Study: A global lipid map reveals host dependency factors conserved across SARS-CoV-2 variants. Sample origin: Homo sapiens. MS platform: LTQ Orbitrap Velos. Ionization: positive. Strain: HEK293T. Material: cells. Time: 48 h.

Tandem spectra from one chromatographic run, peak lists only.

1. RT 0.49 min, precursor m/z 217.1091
111.040=34
117.004=49
129.038=40
155.120=1000
173.185=285
199.037=454

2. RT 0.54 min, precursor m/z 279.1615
101.077=89
113.093=62
134.050=49
147.155=39
149.024=260
151.158=108
175.118=80
205.209=1000
207.132=49
219.166=100
261.252=265

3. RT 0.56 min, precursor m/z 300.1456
154.169=36
169.853=112
184.054=474
212.096=172
223.025=50
225.142=969
241.186=500
243.208=475
254.141=70
256.048=419
258.226=156
269.331=149
273.275=281
283.323=1000

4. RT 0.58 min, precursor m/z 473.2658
195.100=167
259.017=206
281.239=163
300.936=102
302.923=285
311.253=173
320.117=50
331.150=102
359.014=353
371.037=36
385.282=210
387.275=252
388.027=210
391.095=623
407.084=218
415.242=292
434.995=81
454.984=142
456.406=1000
471.130=46

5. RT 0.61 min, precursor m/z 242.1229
80.981=101
182.088=155
199.142=93
224.269=985
225.258=1000

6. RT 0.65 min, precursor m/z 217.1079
111.101=71
129.087=35
155.128=1000
159.086=130
173.118=955
175.217=49
176.057=122
185.105=97
199.240=901

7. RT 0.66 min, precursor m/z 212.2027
86.110=1000
112.021=205
122.112=102
125.028=71
136.152=252
153.185=59
179.199=443
192.162=89

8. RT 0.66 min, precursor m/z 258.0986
139.122=16
167.100=15
258.097=1000

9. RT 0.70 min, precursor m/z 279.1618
95.085=309
100.886=358
192.002=309
196.929=375
212.949=325
220.973=1000

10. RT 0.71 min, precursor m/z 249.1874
57.072=47
80.867=49
109.055=40
133.138=79
160.156=113
161.097=910
176.222=1000
231.290=112

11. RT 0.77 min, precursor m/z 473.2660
197.060=216
257.316=58
269.134=173
301.143=364
320.774=92
327.079=182
339.159=82
361.123=248
371.134=80
388.043=546
389.876=100
391.082=1000
391.920=204
401.140=238
404.021=41
411.401=136
415.040=312
420.374=269
441.405=546
454.734=176
455.755=661
456.423=93

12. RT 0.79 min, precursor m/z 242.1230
142.083=321
149.094=150
159.106=172
182.152=37
207.167=324
214.116=87
223.157=136
224.229=541
225.124=1000

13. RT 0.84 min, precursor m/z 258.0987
148.132=16
166.212=15
172.991=14
181.118=15
258.097=1000

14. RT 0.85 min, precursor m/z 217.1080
129.099=134
147.155=62
155.186=419
157.203=39
173.145=1000
175.159=55
199.135=816

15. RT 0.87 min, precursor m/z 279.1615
107.925=455
109.860=460
133.016=388
144.105=452
145.154=425
149.024=1000
208.108=390
214.847=464
220.972=902
279.159=711

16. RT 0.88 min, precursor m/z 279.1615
167.108=53
205.039=1000
219.009=54
220.941=122
237.243=85
243.268=162
247.279=97
261.229=307

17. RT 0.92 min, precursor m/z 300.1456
83.028=111
130.159=180
200.246=33
225.160=90
244.265=43
258.107=56
268.320=377
283.312=1000

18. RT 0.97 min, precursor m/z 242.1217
127.067=92
138.165=407
150.185=237
161.102=54
168.151=59
184.161=359
197.108=108
207.151=48
210.014=48
224.219=1000

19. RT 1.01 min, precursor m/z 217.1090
111.084=154
129.055=89
155.170=603
158.000=35
173.139=1000
199.126=470

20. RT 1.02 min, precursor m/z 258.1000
123.918=18
131.945=16
197.032=15
258.097=1000

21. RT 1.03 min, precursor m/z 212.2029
113.145=62
124.095=138
136.049=970
150.176=131
152.168=197
169.187=131
179.094=1000
194.177=917
195.020=314

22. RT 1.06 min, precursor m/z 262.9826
95.065=34
105.010=1000
123.131=57
149.181=154
181.060=93
205.189=133
207.126=217
244.077=53

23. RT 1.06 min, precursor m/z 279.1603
117.088=407
213.246=491
220.972=1000

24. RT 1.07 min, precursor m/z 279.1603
57.076=74
126.170=139
137.175=220
139.169=119
149.082=401
161.208=179
197.019=34
203.932=31
205.011=1000
207.161=47
219.115=51
221.058=256
251.292=100
262.192=89
270.259=113

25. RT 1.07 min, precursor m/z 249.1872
118.100=152
133.109=72
135.070=60
148.103=33
161.185=610
163.127=32
175.219=104
176.183=1000
188.983=55

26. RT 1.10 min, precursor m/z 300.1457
87.989=527
136.132=90
142.989=669
165.077=482
198.149=865
258.195=1000

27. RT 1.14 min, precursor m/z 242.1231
90.931=12
126.165=13
158.833=12
175.104=15
242.121=1000

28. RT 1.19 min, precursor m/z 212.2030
72.103=1000
124.132=104
136.148=638
141.181=288
168.172=157
195.087=518

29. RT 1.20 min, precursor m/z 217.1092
111.069=37
128.953=92
155.030=924
173.130=543
199.084=1000

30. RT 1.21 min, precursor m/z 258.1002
129.986=14
133.877=15
137.852=15
159.893=17
210.986=17
229.077=15
258.097=1000

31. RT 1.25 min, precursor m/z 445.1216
253.120=76
269.258=42
307.189=42
340.993=112
345.215=40
362.898=125
363.927=31
371.249=37
376.982=58
385.151=42
386.404=86
409.058=110
409.990=32
427.320=108
428.988=1000

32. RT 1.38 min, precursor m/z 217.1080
111.096=40
132.952=61
155.078=854
157.889=174
173.032=816
175.948=224
199.189=1000

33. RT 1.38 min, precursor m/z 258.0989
97.034=17
109.897=17
120.880=16
215.109=17
247.207=15
247.753=16
258.097=1000

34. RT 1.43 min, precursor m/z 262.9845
105.097=1000
123.166=107
125.164=122
145.069=59
180.998=211
203.045=260
204.970=149
220.198=130
245.232=855
246.079=406

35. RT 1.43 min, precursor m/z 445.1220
183.998=36
205.054=40
250.181=63
273.243=48
341.197=94
363.091=306
364.213=44
369.271=42
372.909=63
426.510=33
427.441=165
429.121=1000
433.664=80

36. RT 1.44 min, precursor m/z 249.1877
118.118=205
119.098=64
121.013=60
171.172=45
175.211=337
176.203=1000
189.121=144
193.190=36

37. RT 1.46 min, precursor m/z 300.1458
80.912=159
193.210=61
207.166=91
225.237=51
240.159=298
273.299=38
281.306=72
282.312=811
283.305=1000

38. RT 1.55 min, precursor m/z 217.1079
110.963=109
155.175=1000
158.072=83
173.156=933
199.165=437

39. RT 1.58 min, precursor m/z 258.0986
93.998=15
97.875=20
111.890=18
126.056=17
128.825=16
140.866=17
151.014=16
201.215=19
211.895=17
221.780=19
233.825=17
258.097=1000

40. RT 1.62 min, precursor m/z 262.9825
105.039=1000
123.094=192
181.053=475
187.195=149
203.039=47
205.150=340
246.292=385
